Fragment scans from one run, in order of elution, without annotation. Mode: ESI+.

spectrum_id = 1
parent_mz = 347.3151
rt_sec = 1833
mz:105.071 int:487, mz:107.090 int:440, mz:108.041 int:475, mz:131.057 int:428, mz:262.177 int:369,
mz:272.219 int:464, mz:273.224 int:321, mz:274.250 int:369, mz:311.270 int:452, mz:315.155 int:678,
mz:328.261 int:416, mz:331.272 int:380, mz:333.293 int:321, mz:345.187 int:999
//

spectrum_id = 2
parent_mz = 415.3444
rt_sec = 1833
mz:277.217 int:610, mz:278.222 int:120, mz:279.227 int:368, mz:280.229 int:114, mz:295.225 int:274,
mz:297.212 int:107, mz:347.276 int:115, mz:349.308 int:102, mz:353.339 int:101, mz:360.333 int:111,
mz:365.303 int:429, mz:379.333 int:141, mz:383.345 int:103, mz:413.322 int:999
//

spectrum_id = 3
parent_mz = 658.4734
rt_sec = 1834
mz:101.056 int:868, mz:283.275 int:152, mz:306.731 int:151, mz:397.219 int:509, mz:398.225 int:141,
mz:415.247 int:227, mz:455.334 int:999, mz:456.334 int:235, mz:459.272 int:273, mz:623.397 int:181,
mz:625.438 int:639, mz:641.469 int:152, mz:655.599 int:148, mz:656.514 int:175
//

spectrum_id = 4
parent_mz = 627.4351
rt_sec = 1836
mz:117.089 int:999, mz:133.088 int:481, mz:265.172 int:410, mz:291.218 int:600, mz:309.193 int:402,
mz:313.309 int:969, mz:349.265 int:563, mz:357.328 int:840, mz:407.300 int:763, mz:411.358 int:458,
mz:415.252 int:971, mz:429.377 int:504, mz:465.337 int:805, mz:625.539 int:616
//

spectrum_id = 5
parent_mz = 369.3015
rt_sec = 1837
mz:95.083 int:22, mz:105.068 int:374, mz:106.078 int:27, mz:107.084 int:16, mz:109.095 int:18,
mz:263.248 int:16, mz:297.223 int:24, mz:324.320 int:18, mz:335.291 int:53, mz:351.312 int:24,
mz:352.323 int:17, mz:367.204 int:17, mz:367.382 int:20, mz:369.299 int:999
//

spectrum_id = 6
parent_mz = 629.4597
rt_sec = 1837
mz:117.090 int:999, mz:133.083 int:472, mz:265.167 int:401, mz:291.218 int:671, mz:292.211 int:353,
mz:309.191 int:384, mz:313.317 int:682, mz:349.258 int:788, mz:357.341 int:398, mz:407.300 int:575,
mz:415.245 int:463, mz:416.251 int:371, mz:465.343 int:519, mz:627.521 int:362
//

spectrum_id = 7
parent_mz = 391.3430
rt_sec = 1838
mz:95.079 int:209, mz:103.043 int:221, mz:121.059 int:456, mz:133.080 int:531, mz:267.278 int:999,
mz:275.234 int:188, mz:285.267 int:401, mz:333.328 int:184, mz:343.184 int:192, mz:348.295 int:255,
mz:349.284 int:180, mz:352.097 int:188, mz:374.196 int:184, mz:389.297 int:401
//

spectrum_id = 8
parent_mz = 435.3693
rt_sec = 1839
mz:110.051 int:155, mz:129.095 int:155, mz:267.269 int:875, mz:278.220 int:254, mz:295.235 int:322,
mz:296.235 int:528, mz:348.298 int:237, mz:366.297 int:866, mz:375.330 int:624, mz:385.305 int:999,
mz:391.345 int:217, mz:403.350 int:226, mz:419.309 int:152, mz:433.326 int:333
//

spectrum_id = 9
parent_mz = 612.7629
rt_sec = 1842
mz:101.055 int:189, mz:133.085 int:229, mz:285.006 int:194, mz:299.058 int:250, mz:300.062 int:126,
mz:309.191 int:150, mz:313.314 int:136, mz:355.070 int:999, mz:356.074 int:458, mz:357.062 int:359,
mz:415.259 int:248, mz:610.180 int:154, mz:610.581 int:120, mz:611.188 int:136
//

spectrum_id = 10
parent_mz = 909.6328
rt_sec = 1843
mz:101.059 int:410, mz:331.210 int:384, mz:342.778 int:444, mz:390.356 int:393, mz:402.281 int:871,
mz:424.314 int:401, mz:430.819 int:461, mz:508.245 int:376, mz:527.230 int:384, mz:600.497 int:461,
mz:607.966 int:563, mz:611.327 int:649, mz:654.806 int:999, mz:721.478 int:410
//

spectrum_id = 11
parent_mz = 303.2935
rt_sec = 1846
mz:79.917 int:68, mz:89.046 int:295, mz:91.074 int:148, mz:101.064 int:477, mz:105.068 int:795,
mz:107.077 int:999, mz:110.049 int:545, mz:111.054 int:443, mz:113.062 int:965, mz:270.801 int:272,
mz:271.276 int:148, mz:283.270 int:363, mz:286.287 int:409, mz:289.145 int:125
//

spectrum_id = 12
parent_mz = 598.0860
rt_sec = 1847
mz:103.031 int:42, mz:133.087 int:34, mz:283.261 int:999, mz:284.267 int:215, mz:285.265 int:41,
mz:309.191 int:48, mz:313.305 int:86, mz:327.188 int:36, mz:353.218 int:50, mz:385.243 int:40,
mz:397.244 int:61, mz:579.405 int:44, mz:581.463 int:49, mz:596.441 int:197
//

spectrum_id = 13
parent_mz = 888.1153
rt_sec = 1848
mz:101.049 int:267, mz:283.269 int:999, mz:291.718 int:174, mz:306.826 int:192, mz:323.247 int:209,
mz:333.188 int:369, mz:372.204 int:203, mz:377.222 int:226, mz:379.770 int:279, mz:415.197 int:174,
mz:437.829 int:177, mz:469.348 int:224, mz:496.836 int:200, mz:558.407 int:183
//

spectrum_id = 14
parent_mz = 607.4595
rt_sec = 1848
mz:117.091 int:376, mz:281.048 int:122, mz:285.009 int:241, mz:291.217 int:352, mz:299.064 int:392,
mz:349.258 int:423, mz:355.070 int:999, mz:356.071 int:165, mz:407.297 int:321, mz:408.296 int:106,
mz:465.353 int:211, mz:540.404 int:112, mz:581.421 int:110, mz:605.487 int:229
//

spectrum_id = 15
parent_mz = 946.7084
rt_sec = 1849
mz:291.221 int:182, mz:362.188 int:303, mz:363.186 int:231, mz:366.791 int:157, mz:418.254 int:221,
mz:419.261 int:290, mz:425.309 int:159, mz:474.317 int:999, mz:475.322 int:303, mz:476.342 int:200,
mz:550.337 int:216, mz:589.593 int:182, mz:590.643 int:205, mz:930.694 int:234
//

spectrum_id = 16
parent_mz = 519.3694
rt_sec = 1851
mz:250.060 int:55, mz:298.341 int:58, mz:306.124 int:142, mz:362.189 int:188, mz:363.182 int:60,
mz:369.379 int:70, mz:418.250 int:556, mz:419.250 int:186, mz:474.314 int:999, mz:475.313 int:290,
mz:476.313 int:75, mz:503.464 int:96, mz:517.387 int:81, mz:519.366 int:81
//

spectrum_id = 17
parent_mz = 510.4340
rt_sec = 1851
mz:283.262 int:380, mz:284.272 int:102, mz:301.273 int:999, mz:302.286 int:167, mz:319.284 int:71,
mz:327.205 int:125, mz:359.311 int:178, mz:475.411 int:80, mz:493.401 int:367, mz:494.412 int:60,
mz:495.378 int:98, mz:507.371 int:62, mz:508.344 int:81, mz:508.580 int:893
//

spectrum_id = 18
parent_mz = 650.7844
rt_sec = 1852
mz:117.081 int:999, mz:133.081 int:664, mz:265.153 int:749, mz:283.271 int:697, mz:291.216 int:653,
mz:292.724 int:612, mz:307.729 int:532, mz:309.190 int:536, mz:339.321 int:689, mz:383.353 int:882,
mz:443.343 int:854, mz:591.401 int:644, mz:648.449 int:826, mz:648.620 int:636
//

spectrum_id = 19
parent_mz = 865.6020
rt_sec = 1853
mz:113.052 int:339, mz:117.088 int:493, mz:133.083 int:656, mz:265.153 int:664, mz:309.262 int:380,
mz:311.337 int:389, mz:313.305 int:732, mz:328.755 int:999, mz:333.186 int:660, mz:369.379 int:782,
mz:373.273 int:439, mz:555.393 int:339, mz:851.721 int:362, mz:858.122 int:357
//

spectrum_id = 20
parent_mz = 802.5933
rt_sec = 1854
mz:283.261 int:999, mz:284.264 int:411, mz:285.264 int:39, mz:785.562 int:92, mz:786.558 int:103,
mz:787.556 int:47, mz:802.587 int:516
//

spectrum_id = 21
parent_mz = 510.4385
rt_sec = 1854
mz:283.265 int:242, mz:301.273 int:999, mz:302.278 int:259, mz:303.285 int:47, mz:309.279 int:48,
mz:311.199 int:61, mz:327.204 int:119, mz:359.314 int:146, mz:361.319 int:48, mz:435.362 int:60,
mz:476.408 int:46, mz:493.404 int:346, mz:507.449 int:52, mz:508.577 int:815
//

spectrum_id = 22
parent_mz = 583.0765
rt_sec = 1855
mz:117.085 int:250, mz:133.087 int:486, mz:283.260 int:395, mz:309.189 int:381, mz:313.310 int:829,
mz:327.202 int:362, mz:353.221 int:625, mz:357.337 int:466, mz:371.239 int:999, mz:397.250 int:353,
mz:440.374 int:299, mz:567.440 int:249, mz:581.389 int:554, mz:581.541 int:429
//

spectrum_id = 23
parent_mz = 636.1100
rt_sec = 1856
mz:133.081 int:485, mz:265.170 int:540, mz:295.308 int:488, mz:297.266 int:807, mz:309.191 int:932,
mz:327.207 int:481, mz:339.329 int:918, mz:353.215 int:999, mz:397.249 int:681, mz:399.263 int:533,
mz:598.444 int:518, mz:633.466 int:488, mz:633.565 int:729, mz:634.449 int:769
//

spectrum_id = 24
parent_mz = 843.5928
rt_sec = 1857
mz:101.058 int:445, mz:133.083 int:635, mz:277.723 int:607, mz:283.253 int:736, mz:298.165 int:445,
mz:309.183 int:566, mz:313.313 int:538, mz:350.762 int:696, mz:353.217 int:554, mz:357.334 int:999,
mz:363.819 int:582, mz:836.104 int:485, mz:836.582 int:473, mz:838.574 int:449
//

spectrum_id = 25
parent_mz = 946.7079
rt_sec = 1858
mz:115.070 int:999, mz:117.129 int:530, mz:291.227 int:555, mz:349.257 int:901, mz:366.298 int:728,
mz:407.326 int:605, mz:483.333 int:716, mz:499.348 int:716, mz:507.362 int:888, mz:521.752 int:518,
mz:565.484 int:518, mz:752.679 int:728, mz:931.698 int:864, mz:932.634 int:580
//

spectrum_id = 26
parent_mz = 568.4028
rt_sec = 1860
mz:133.078 int:183, mz:283.164 int:117, mz:298.349 int:114, mz:309.197 int:215, mz:313.302 int:223,
mz:327.199 int:112, mz:353.215 int:96, mz:357.342 int:168, mz:371.233 int:289, mz:397.235 int:156,
mz:547.325 int:92, mz:553.431 int:123, mz:565.584 int:151, mz:566.623 int:999
//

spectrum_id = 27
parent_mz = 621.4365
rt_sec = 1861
mz:133.084 int:569, mz:283.259 int:637, mz:309.194 int:574, mz:309.267 int:514, mz:317.703 int:299,
mz:339.321 int:427, mz:353.214 int:999, mz:371.220 int:354, mz:383.354 int:561, mz:395.245 int:320,
mz:441.285 int:417, mz:618.597 int:307, mz:619.445 int:435, mz:619.594 int:378
//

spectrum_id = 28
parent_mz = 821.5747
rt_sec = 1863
mz:117.092 int:131, mz:133.086 int:150, mz:274.181 int:129, mz:309.186 int:144, mz:313.308 int:198,
mz:341.771 int:167, mz:342.281 int:125, mz:357.326 int:209, mz:363.795 int:109, mz:813.063 int:124,
mz:813.556 int:408, mz:814.061 int:359, mz:814.577 int:136, mz:821.582 int:999
//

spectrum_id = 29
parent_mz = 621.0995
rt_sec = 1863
mz:133.083 int:587, mz:265.172 int:374, mz:283.165 int:466, mz:295.694 int:334, mz:309.198 int:657,
mz:313.205 int:415, mz:327.213 int:461, mz:339.327 int:564, mz:355.228 int:394, mz:381.337 int:328,
mz:397.243 int:389, mz:415.271 int:443, mz:618.588 int:671, mz:619.476 int:999
//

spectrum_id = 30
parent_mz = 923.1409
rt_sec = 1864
mz:231.176 int:419, mz:311.329 int:599, mz:369.375 int:999, mz:379.779 int:590, mz:384.369 int:457,
mz:407.280 int:495, mz:425.330 int:590, mz:429.333 int:504, mz:439.221 int:666, mz:454.818 int:561,
mz:479.134 int:447, mz:481.391 int:419, mz:502.526 int:457, mz:718.518 int:419
//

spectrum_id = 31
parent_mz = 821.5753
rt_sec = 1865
mz:133.084 int:284, mz:295.686 int:116, mz:309.186 int:106, mz:313.311 int:176, mz:341.776 int:97,
mz:353.216 int:103, mz:357.334 int:230, mz:363.790 int:111, mz:385.802 int:97, mz:813.054 int:253,
mz:813.563 int:592, mz:814.068 int:299, mz:814.562 int:156, mz:821.575 int:999
//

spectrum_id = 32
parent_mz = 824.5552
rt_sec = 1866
mz:262.198 int:398, mz:270.709 int:768, mz:292.714 int:848, mz:299.742 int:311, mz:309.266 int:547,
mz:314.728 int:999, mz:321.738 int:463, mz:336.750 int:790, mz:343.751 int:498, mz:344.252 int:403,
mz:352.764 int:367, mz:358.757 int:458, mz:381.763 int:367, mz:499.833 int:420
//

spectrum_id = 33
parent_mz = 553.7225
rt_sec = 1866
mz:283.261 int:535, mz:314.308 int:213, mz:315.286 int:999, mz:316.289 int:300, mz:341.233 int:203,
mz:361.246 int:231, mz:371.231 int:490, mz:397.252 int:255, mz:517.403 int:330, mz:519.390 int:261,
mz:537.432 int:632, mz:538.403 int:213, mz:550.617 int:215, mz:551.525 int:753
//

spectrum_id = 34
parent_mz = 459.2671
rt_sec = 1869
mz:103.047 int:57, mz:117.068 int:48, mz:135.075 int:49, mz:291.078 int:108, mz:295.291 int:71,
mz:313.277 int:128, mz:314.278 int:44, mz:347.139 int:134, mz:403.203 int:999, mz:404.207 int:251,
mz:407.351 int:43, mz:422.320 int:72, mz:441.342 int:66, mz:457.346 int:407
//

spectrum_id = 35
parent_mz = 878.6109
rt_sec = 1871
mz:117.089 int:400, mz:276.148 int:460, mz:283.305 int:630, mz:341.355 int:745, mz:369.380 int:490,
mz:383.341 int:527, mz:393.230 int:466, mz:397.250 int:375, mz:425.326 int:381, mz:495.353 int:388,
mz:799.564 int:999, mz:800.044 int:569, mz:800.562 int:618, mz:872.106 int:563
//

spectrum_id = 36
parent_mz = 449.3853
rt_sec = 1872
mz:105.063 int:375, mz:111.115 int:314, mz:283.271 int:652, mz:313.259 int:347, mz:373.326 int:366,
mz:397.307 int:366, mz:413.293 int:319, mz:414.306 int:356, mz:415.333 int:530, mz:429.375 int:413,
mz:431.383 int:314, mz:432.356 int:389, mz:433.349 int:394, mz:447.361 int:999
//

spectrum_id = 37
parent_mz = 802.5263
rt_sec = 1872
mz:262.201 int:202, mz:270.709 int:364, mz:277.704 int:283, mz:292.717 int:999, mz:293.222 int:233,
mz:309.192 int:163, mz:314.735 int:591, mz:315.232 int:178, mz:321.740 int:566, mz:333.172 int:162,
mz:336.755 int:405, mz:350.766 int:275, mz:358.756 int:199, mz:380.767 int:158
//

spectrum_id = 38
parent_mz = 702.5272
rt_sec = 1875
mz:117.085 int:169, mz:291.218 int:181, mz:301.276 int:229, mz:311.316 int:82, mz:349.265 int:116,
mz:367.233 int:79, mz:407.301 int:138, mz:451.361 int:106, mz:465.347 int:139, mz:491.398 int:128,
mz:683.537 int:153, mz:684.530 int:115, mz:685.503 int:84, mz:700.557 int:999
//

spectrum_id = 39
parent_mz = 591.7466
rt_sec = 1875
mz:91.052 int:332, mz:101.059 int:933, mz:283.263 int:539, mz:309.190 int:491, mz:311.206 int:308,
mz:313.281 int:474, mz:339.317 int:391, mz:353.217 int:477, mz:355.245 int:425, mz:507.350 int:481,
mz:573.362 int:380, mz:575.109 int:408, mz:577.484 int:339, mz:589.430 int:999
//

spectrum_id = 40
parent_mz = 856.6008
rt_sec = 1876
mz:95.085 int:562, mz:117.089 int:568, mz:133.087 int:615, mz:274.180 int:783, mz:295.693 int:663,
mz:309.192 int:636, mz:339.324 int:541, mz:341.339 int:999, mz:357.247 int:526, mz:383.334 int:605,
mz:393.232 int:452, mz:483.329 int:473, mz:777.536 int:799, mz:849.102 int:452
//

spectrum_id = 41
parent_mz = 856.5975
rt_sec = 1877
mz:95.083 int:655, mz:109.101 int:527, mz:133.087 int:475, mz:287.151 int:439, mz:353.811 int:483,
mz:354.297 int:391, mz:377.314 int:471, mz:383.354 int:459, mz:384.342 int:415, mz:399.321 int:415,
mz:657.384 int:388, mz:778.544 int:439, mz:848.595 int:424, mz:849.077 int:999
//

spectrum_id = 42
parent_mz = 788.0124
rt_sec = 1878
mz:262.153 int:422, mz:283.102 int:396, mz:306.156 int:383, mz:313.302 int:990, mz:351.217 int:422,
mz:352.745 int:572, mz:353.216 int:541, mz:357.335 int:682, mz:375.242 int:387, mz:396.287 int:431,
mz:499.313 int:422, mz:575.353 int:999, mz:771.587 int:761, mz:779.522 int:598
//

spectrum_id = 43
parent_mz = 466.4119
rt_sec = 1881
mz:111.111 int:48, mz:131.100 int:54, mz:257.232 int:55, mz:283.174 int:54, mz:315.290 int:999,
mz:316.284 int:140, mz:333.312 int:48, mz:373.326 int:78, mz:391.340 int:58, mz:448.357 int:52,
mz:449.390 int:321, mz:450.385 int:134, mz:451.405 int:193, mz:464.364 int:54
//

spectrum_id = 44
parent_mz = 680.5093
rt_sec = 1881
mz:117.092 int:631, mz:270.711 int:309, mz:284.713 int:322, mz:291.216 int:999, mz:306.741 int:382,
mz:309.224 int:271, mz:328.745 int:390, mz:349.258 int:857, mz:407.295 int:739, mz:465.352 int:458,
mz:523.381 int:374, mz:563.481 int:238, mz:663.477 int:342, mz:678.459 int:552
//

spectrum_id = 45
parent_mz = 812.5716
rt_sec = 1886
mz:117.087 int:154, mz:133.085 int:271, mz:317.705 int:110, mz:339.325 int:239, mz:353.215 int:126,
mz:355.292 int:119, mz:376.798 int:134, mz:377.310 int:122, mz:383.349 int:210, mz:397.243 int:119,
mz:804.061 int:150, mz:804.556 int:435, mz:805.058 int:246, mz:812.574 int:999
//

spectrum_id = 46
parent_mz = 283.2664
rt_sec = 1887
mz:128.045 int:656, mz:129.077 int:999, mz:255.110 int:971
//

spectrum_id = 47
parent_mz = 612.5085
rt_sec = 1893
mz:287.255 int:984, mz:288.249 int:202, mz:297.277 int:346, mz:301.268 int:375, mz:309.273 int:544,
mz:310.279 int:999, mz:311.282 int:286, mz:345.298 int:272, mz:363.306 int:191, mz:403.339 int:225,
mz:415.250 int:211, mz:595.468 int:568, mz:596.484 int:286, mz:597.472 int:370
//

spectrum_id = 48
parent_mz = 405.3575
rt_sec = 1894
mz:99.023 int:109, mz:126.032 int:92, mz:155.128 int:33, mz:262.086 int:91, mz:271.022 int:31,
mz:275.261 int:50, mz:282.145 int:32, mz:283.261 int:999, mz:284.260 int:267, mz:296.223 int:34,
mz:299.277 int:93, mz:373.333 int:37, mz:387.304 int:31, mz:389.335 int:34
//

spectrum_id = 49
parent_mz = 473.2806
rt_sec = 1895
mz:263.049 int:59, mz:361.155 int:125, mz:362.154 int:40, mz:417.220 int:446, mz:418.216 int:142,
mz:457.285 int:45, mz:471.361 int:999, mz:471.551 int:37
//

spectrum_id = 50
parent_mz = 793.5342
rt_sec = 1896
mz:121.100 int:379, mz:271.696 int:345, mz:284.723 int:308, mz:291.208 int:465, mz:298.720 int:330,
mz:339.303 int:481, mz:341.348 int:297, mz:342.771 int:364, mz:369.376 int:413, mz:486.320 int:278,
mz:515.469 int:282, mz:605.554 int:999, mz:606.545 int:931, mz:660.380 int:368
//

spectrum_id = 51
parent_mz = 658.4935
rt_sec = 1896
mz:117.085 int:211, mz:291.213 int:220, mz:349.259 int:208, mz:369.192 int:761, mz:387.201 int:999,
mz:388.201 int:215, mz:407.311 int:210, mz:455.345 int:372, mz:459.278 int:234, mz:465.349 int:208,
mz:469.344 int:327, mz:483.364 int:549, mz:625.432 int:857, mz:656.515 int:374
//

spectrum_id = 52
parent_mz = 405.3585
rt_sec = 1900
mz:97.095 int:365, mz:101.073 int:343, mz:110.137 int:306, mz:119.092 int:291, mz:149.022 int:298,
mz:282.264 int:298, mz:283.260 int:835, mz:299.255 int:716, mz:353.271 int:343, mz:360.351 int:306,
mz:389.313 int:291, mz:391.099 int:313, mz:403.310 int:507, mz:405.353 int:999
//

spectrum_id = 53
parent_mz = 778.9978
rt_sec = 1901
mz:111.110 int:292, mz:117.088 int:397, mz:270.720 int:537, mz:279.706 int:316, mz:284.148 int:369,
mz:299.740 int:999, mz:309.191 int:506, mz:311.323 int:307, mz:339.311 int:459, mz:341.340 int:741,
mz:342.354 int:285, mz:365.258 int:410, mz:369.367 int:338, mz:407.295 int:316
//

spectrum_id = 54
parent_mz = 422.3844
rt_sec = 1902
mz:103.073 int:75, mz:111.111 int:110, mz:133.082 int:67, mz:271.265 int:310, mz:272.263 int:75,
mz:285.277 int:177, mz:329.305 int:642, mz:330.318 int:165, mz:347.308 int:114, mz:387.337 int:217,
mz:404.314 int:109, mz:405.358 int:999, mz:406.368 int:250, mz:420.297 int:66
//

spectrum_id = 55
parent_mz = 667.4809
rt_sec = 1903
mz:117.087 int:316, mz:133.085 int:706, mz:265.166 int:339, mz:295.690 int:259, mz:309.192 int:414,
mz:313.309 int:999, mz:341.775 int:360, mz:353.217 int:389, mz:357.337 int:702, mz:363.792 int:267,
mz:658.968 int:712, mz:659.468 int:482, mz:659.972 int:308, mz:667.482 int:928
//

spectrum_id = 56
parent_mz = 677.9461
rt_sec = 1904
mz:117.092 int:350, mz:262.130 int:363, mz:284.138 int:264, mz:291.220 int:241, mz:309.197 int:350,
mz:313.309 int:317, mz:352.239 int:261, mz:353.218 int:215, mz:357.343 int:318, mz:357.779 int:215,
mz:414.300 int:999, mz:415.288 int:284, mz:669.425 int:223, mz:677.941 int:714
//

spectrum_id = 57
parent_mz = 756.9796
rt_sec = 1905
mz:262.134 int:640, mz:270.717 int:468, mz:291.212 int:540, mz:311.321 int:540, mz:321.738 int:658,
mz:328.744 int:489, mz:339.327 int:830, mz:369.372 int:999, mz:370.365 int:633, mz:383.347 int:558,
mz:425.307 int:582, mz:491.386 int:483, mz:741.535 int:697, mz:754.514 int:697
//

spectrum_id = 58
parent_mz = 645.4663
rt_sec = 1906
mz:101.056 int:712, mz:117.087 int:279, mz:133.086 int:775, mz:265.164 int:374, mz:309.190 int:450,
mz:313.311 int:999, mz:314.315 int:281, mz:341.776 int:348, mz:353.216 int:476, mz:357.336 int:819,
mz:397.244 int:325, mz:636.949 int:341, mz:637.460 int:331, mz:645.472 int:574
//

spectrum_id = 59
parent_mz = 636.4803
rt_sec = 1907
mz:115.072 int:240, mz:117.087 int:862, mz:283.266 int:320, mz:291.215 int:965, mz:292.223 int:213,
mz:309.194 int:224, mz:311.291 int:432, mz:349.262 int:999, mz:407.303 int:564, mz:465.336 int:535,
mz:523.366 int:311, mz:619.495 int:269, mz:634.432 int:247, mz:634.597 int:253
//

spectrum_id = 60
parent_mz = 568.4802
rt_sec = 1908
mz:283.257 int:47, mz:301.270 int:999, mz:302.273 int:175, mz:327.207 int:34, mz:359.315 int:220,
mz:360.310 int:37, mz:371.219 int:177, mz:372.234 int:52, mz:377.318 int:55, mz:533.490 int:59,
mz:551.446 int:241, mz:552.450 int:53, mz:553.441 int:86, mz:566.607 int:129
//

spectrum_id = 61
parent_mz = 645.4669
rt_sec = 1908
mz:133.084 int:527, mz:265.166 int:378, mz:309.190 int:362, mz:313.309 int:999, mz:319.760 int:274,
mz:341.777 int:429, mz:353.219 int:423, mz:357.334 int:861, mz:363.788 int:282, mz:397.243 int:294,
mz:524.827 int:259, mz:636.947 int:446, mz:637.455 int:377, mz:645.465 int:578
//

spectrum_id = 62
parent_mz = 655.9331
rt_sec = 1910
mz:117.086 int:679, mz:262.130 int:585, mz:291.215 int:999, mz:313.301 int:568, mz:315.288 int:469,
mz:349.255 int:550, mz:353.229 int:537, mz:357.338 int:482, mz:407.300 int:661, mz:459.271 int:639,
mz:465.355 int:511, mz:639.506 int:528, mz:641.477 int:512, mz:655.928 int:492
//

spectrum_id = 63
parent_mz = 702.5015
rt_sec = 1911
mz:133.083 int:175, mz:295.691 int:147, mz:309.188 int:125, mz:339.324 int:250, mz:354.784 int:140,
mz:376.796 int:154, mz:383.350 int:226, mz:397.243 int:132, mz:568.851 int:162, mz:693.982 int:432,
mz:694.488 int:443, mz:694.994 int:166, mz:700.556 int:220, mz:702.504 int:999
//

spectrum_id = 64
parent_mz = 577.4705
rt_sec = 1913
mz:311.312 int:603, mz:367.354 int:729, mz:368.349 int:228, mz:370.389 int:207, mz:371.349 int:287,
mz:411.252 int:449, mz:427.344 int:224, mz:428.287 int:452, mz:459.352 int:284, mz:514.379 int:323,
mz:533.451 int:224, mz:563.432 int:221, mz:574.464 int:614, mz:575.470 int:999
//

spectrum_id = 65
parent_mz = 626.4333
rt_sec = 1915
mz:117.088 int:456, mz:133.086 int:906, mz:265.165 int:458, mz:309.191 int:420, mz:313.311 int:999,
mz:314.313 int:356, mz:353.215 int:522, mz:357.334 int:922, mz:358.337 int:283, mz:377.222 int:302,
mz:397.244 int:393, mz:494.800 int:218, mz:503.316 int:230, mz:615.443 int:450
//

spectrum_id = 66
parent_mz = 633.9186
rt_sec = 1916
mz:115.075 int:180, mz:117.090 int:999, mz:133.064 int:639, mz:262.136 int:172, mz:262.182 int:166,
mz:291.212 int:959, mz:309.210 int:168, mz:341.342 int:157, mz:349.254 int:690, mz:407.298 int:832,
mz:408.297 int:193, mz:424.329 int:160, mz:465.341 int:465, mz:523.366 int:180
//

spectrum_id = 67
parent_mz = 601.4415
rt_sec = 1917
mz:101.057 int:269, mz:117.087 int:245, mz:133.083 int:490, mz:265.167 int:301, mz:309.188 int:457,
mz:313.307 int:999, mz:314.308 int:211, mz:327.197 int:228, mz:353.218 int:444, mz:357.335 int:606,
mz:358.339 int:207, mz:397.256 int:299, mz:441.267 int:200, mz:591.353 int:267
//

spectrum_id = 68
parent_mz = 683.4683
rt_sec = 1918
mz:117.086 int:286, mz:133.086 int:876, mz:297.276 int:574, mz:309.188 int:285, mz:339.325 int:504,
mz:383.355 int:327, mz:547.337 int:274, mz:671.979 int:270, mz:672.477 int:667, mz:672.979 int:376,
mz:680.478 int:382, mz:680.992 int:999, mz:681.488 int:453, mz:683.463 int:357
//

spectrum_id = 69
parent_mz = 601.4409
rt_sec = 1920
mz:101.055 int:268, mz:133.084 int:425, mz:265.169 int:358, mz:309.192 int:502, mz:313.309 int:999,
mz:314.313 int:200, mz:327.197 int:171, mz:353.214 int:556, mz:357.335 int:799, mz:397.244 int:324,
mz:415.257 int:232, mz:472.290 int:173, mz:480.798 int:220, mz:591.367 int:252
//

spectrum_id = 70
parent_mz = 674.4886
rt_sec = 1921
mz:125.093 int:76, mz:311.317 int:37, mz:383.208 int:940, mz:384.213 int:198, mz:401.215 int:999,
mz:402.218 int:187, mz:469.357 int:375, mz:470.353 int:140, mz:483.367 int:383, mz:484.368 int:133,
mz:639.445 int:759, mz:640.450 int:333, mz:641.457 int:84, mz:672.536 int:93
//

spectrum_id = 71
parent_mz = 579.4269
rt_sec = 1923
mz:117.085 int:237, mz:133.084 int:884, mz:265.168 int:386, mz:309.195 int:451, mz:313.310 int:999,
mz:327.203 int:269, mz:353.218 int:512, mz:357.337 int:632, mz:358.338 int:239, mz:397.240 int:494,
mz:441.277 int:196, mz:459.292 int:199, mz:503.304 int:238, mz:547.332 int:232
//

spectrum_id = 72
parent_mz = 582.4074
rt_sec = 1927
mz:117.086 int:380, mz:133.084 int:904, mz:265.169 int:271, mz:309.187 int:559, mz:313.308 int:999,
mz:314.314 int:344, mz:327.209 int:313, mz:327.287 int:352, mz:353.219 int:502, mz:357.337 int:669,
mz:358.342 int:310, mz:371.229 int:428, mz:397.256 int:356, mz:565.423 int:574
//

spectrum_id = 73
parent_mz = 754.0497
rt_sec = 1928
mz:117.091 int:962, mz:270.710 int:557, mz:291.213 int:746, mz:299.726 int:696, mz:311.320 int:999,
mz:312.318 int:335, mz:341.336 int:652, mz:349.272 int:522, mz:350.275 int:356, mz:369.372 int:477,
mz:407.313 int:417, mz:524.417 int:278, mz:751.553 int:326, mz:754.051 int:280
//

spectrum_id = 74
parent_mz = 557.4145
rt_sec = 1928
mz:117.089 int:230, mz:133.082 int:721, mz:265.172 int:439, mz:309.190 int:676, mz:313.312 int:999,
mz:314.324 int:232, mz:353.218 int:553, mz:357.340 int:790, mz:358.341 int:236, mz:371.229 int:238,
mz:397.247 int:422, mz:441.275 int:234, mz:503.306 int:292, mz:547.332 int:472
//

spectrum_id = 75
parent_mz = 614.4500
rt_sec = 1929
mz:133.084 int:311, mz:285.277 int:654, mz:286.275 int:348, mz:329.304 int:875, mz:339.330 int:432,
mz:353.206 int:338, mz:383.345 int:244, mz:397.245 int:287, mz:415.255 int:737, mz:416.254 int:350,
mz:595.474 int:999, mz:596.476 int:380, mz:597.472 int:383, mz:612.501 int:764
//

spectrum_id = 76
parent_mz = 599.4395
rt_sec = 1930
mz:101.055 int:999, mz:102.054 int:92, mz:117.088 int:73, mz:291.221 int:66, mz:297.279 int:74,
mz:298.282 int:61, mz:299.258 int:60, mz:333.229 int:63, mz:415.255 int:106, mz:425.330 int:55,
mz:449.309 int:56, mz:583.450 int:66, mz:596.497 int:76, mz:597.531 int:56
//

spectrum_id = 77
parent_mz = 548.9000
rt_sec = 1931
mz:105.070 int:103, mz:133.061 int:71, mz:283.152 int:65, mz:296.329 int:105, mz:297.277 int:656,
mz:298.348 int:999, mz:299.354 int:163, mz:310.168 int:62, mz:315.291 int:86, mz:415.301 int:106,
mz:473.511 int:64, mz:515.382 int:60, mz:530.398 int:93, mz:546.495 int:423
//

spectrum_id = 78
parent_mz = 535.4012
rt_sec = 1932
mz:133.086 int:886, mz:265.162 int:363, mz:283.163 int:363, mz:298.350 int:367, mz:309.192 int:909,
mz:313.305 int:754, mz:327.294 int:353, mz:353.216 int:999, mz:357.330 int:701, mz:415.250 int:283,
mz:459.289 int:279, mz:503.312 int:529, mz:532.468 int:313, mz:533.456 int:313
//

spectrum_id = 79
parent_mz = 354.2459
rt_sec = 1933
mz:99.021 int:39, mz:100.020 int:5, mz:105.068 int:52, mz:126.035 int:107, mz:127.044 int:14,
mz:128.035 int:5, mz:186.026 int:6, mz:354.247 int:999
//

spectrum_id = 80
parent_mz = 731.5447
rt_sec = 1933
mz:117.089 int:441, mz:291.212 int:830, mz:297.278 int:999, mz:298.281 int:478, mz:299.730 int:337,
mz:311.313 int:959, mz:349.267 int:406, mz:369.371 int:784, mz:370.373 int:446, mz:407.293 int:451,
mz:427.404 int:357, mz:728.564 int:474, mz:729.563 int:500, mz:731.534 int:373
//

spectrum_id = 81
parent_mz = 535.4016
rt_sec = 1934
mz:133.083 int:999, mz:265.161 int:176, mz:283.176 int:248, mz:284.329 int:148, mz:309.191 int:350,
mz:313.300 int:469, mz:314.309 int:190, mz:353.215 int:265, mz:357.338 int:338, mz:397.237 int:310,
mz:415.257 int:155, mz:459.277 int:180, mz:503.308 int:315, mz:533.480 int:157
//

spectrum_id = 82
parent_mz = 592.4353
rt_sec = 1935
mz:97.093 int:306, mz:133.083 int:797, mz:265.160 int:414, mz:309.189 int:837, mz:327.200 int:288,
mz:339.326 int:999, mz:353.218 int:805, mz:383.352 int:692, mz:397.246 int:582, mz:415.255 int:294,
mz:441.275 int:302, mz:459.281 int:333, mz:485.291 int:267, mz:547.336 int:332
//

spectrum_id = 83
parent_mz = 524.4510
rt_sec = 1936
mz:131.098 int:42, mz:257.255 int:55, mz:298.347 int:43, mz:311.213 int:61, mz:315.289 int:999,
mz:316.298 int:151, mz:327.201 int:167, mz:333.297 int:42, mz:373.330 int:95, mz:447.423 int:48,
mz:507.430 int:271, mz:508.432 int:75, mz:509.421 int:61, mz:522.590 int:532
//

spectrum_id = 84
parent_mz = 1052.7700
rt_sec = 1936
mz:89.058 int:14, mz:111.112 int:8, mz:113.063 int:8, mz:117.087 int:27, mz:133.081 int:11,
mz:311.326 int:10, mz:367.862 int:8, mz:369.366 int:9, mz:649.437 int:7, mz:766.449 int:9,
mz:893.630 int:8, mz:1035.750 int:27, mz:1036.749 int:14, mz:1052.768 int:999
//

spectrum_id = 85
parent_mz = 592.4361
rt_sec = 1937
mz:95.081 int:908, mz:133.082 int:934, mz:265.165 int:609, mz:283.173 int:630, mz:309.192 int:630,
mz:339.322 int:953, mz:340.326 int:446, mz:353.218 int:999, mz:371.224 int:489, mz:383.358 int:897,
mz:397.244 int:836, mz:415.248 int:410, mz:441.268 int:656, mz:450.272 int:446
//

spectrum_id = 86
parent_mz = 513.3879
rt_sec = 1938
mz:133.085 int:553, mz:309.189 int:265, mz:313.316 int:397, mz:327.201 int:999, mz:328.209 int:380,
mz:353.245 int:367, mz:357.330 int:586, mz:397.263 int:349, mz:441.257 int:268, mz:459.271 int:227,
mz:503.305 int:530, mz:510.438 int:237, mz:511.394 int:298, mz:513.385 int:331
//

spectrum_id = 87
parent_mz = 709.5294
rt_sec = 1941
mz:117.089 int:536, mz:283.262 int:380, mz:291.215 int:736, mz:298.743 int:400, mz:311.295 int:562,
mz:328.739 int:361, mz:349.260 int:651, mz:369.379 int:289, mz:407.300 int:999, mz:465.341 int:699,
mz:466.339 int:256, mz:523.357 int:256, mz:556.380 int:265, mz:707.560 int:270
//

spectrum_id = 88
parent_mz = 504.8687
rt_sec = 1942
mz:123.111 int:456, mz:256.245 int:510, mz:262.149 int:445, mz:274.184 int:489, mz:293.150 int:467,
mz:342.278 int:445, mz:348.257 int:456, mz:354.242 int:435, mz:393.235 int:445, mz:421.329 int:445,
mz:459.314 int:445, mz:468.362 int:445, mz:487.285 int:435, mz:502.441 int:999
//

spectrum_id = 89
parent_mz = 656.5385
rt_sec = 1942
mz:301.269 int:82, mz:302.278 int:24, mz:309.189 int:25, mz:341.342 int:18, mz:451.375 int:26,
mz:459.285 int:43, mz:581.458 int:17, mz:582.461 int:33, mz:600.467 int:30, mz:601.486 int:17,
mz:639.502 int:37, mz:641.483 int:36, mz:654.526 int:27, mz:656.529 int:999
//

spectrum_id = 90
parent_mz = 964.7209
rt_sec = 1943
mz:117.090 int:50, mz:131.084 int:33, mz:133.086 int:133, mz:311.328 int:38, mz:313.310 int:38,
mz:359.309 int:34, mz:369.371 int:83, mz:370.381 int:49, mz:601.493 int:29, mz:947.727 int:72,
mz:948.687 int:182, mz:949.705 int:93, mz:950.741 int:31, mz:964.715 int:999
//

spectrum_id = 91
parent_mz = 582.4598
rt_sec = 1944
mz:103.037 int:615, mz:279.149 int:105, mz:295.175 int:326, mz:313.309 int:654, mz:314.307 int:145,
mz:323.167 int:157, mz:341.185 int:437, mz:357.332 int:503, mz:371.220 int:238, mz:371.315 int:135,
mz:463.394 int:103, mz:565.436 int:999, mz:566.443 int:220, mz:582.460 int:729
//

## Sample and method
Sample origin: Niallia circulans
Instrument: micrOTOF-Q II
Preparation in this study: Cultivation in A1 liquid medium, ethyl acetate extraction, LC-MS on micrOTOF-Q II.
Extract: ethyl acetate
Medium: A1 liquid medium
Material: culture extract
Dataset: Dataset Creation from GNPS Molcular Networking - LOTE03
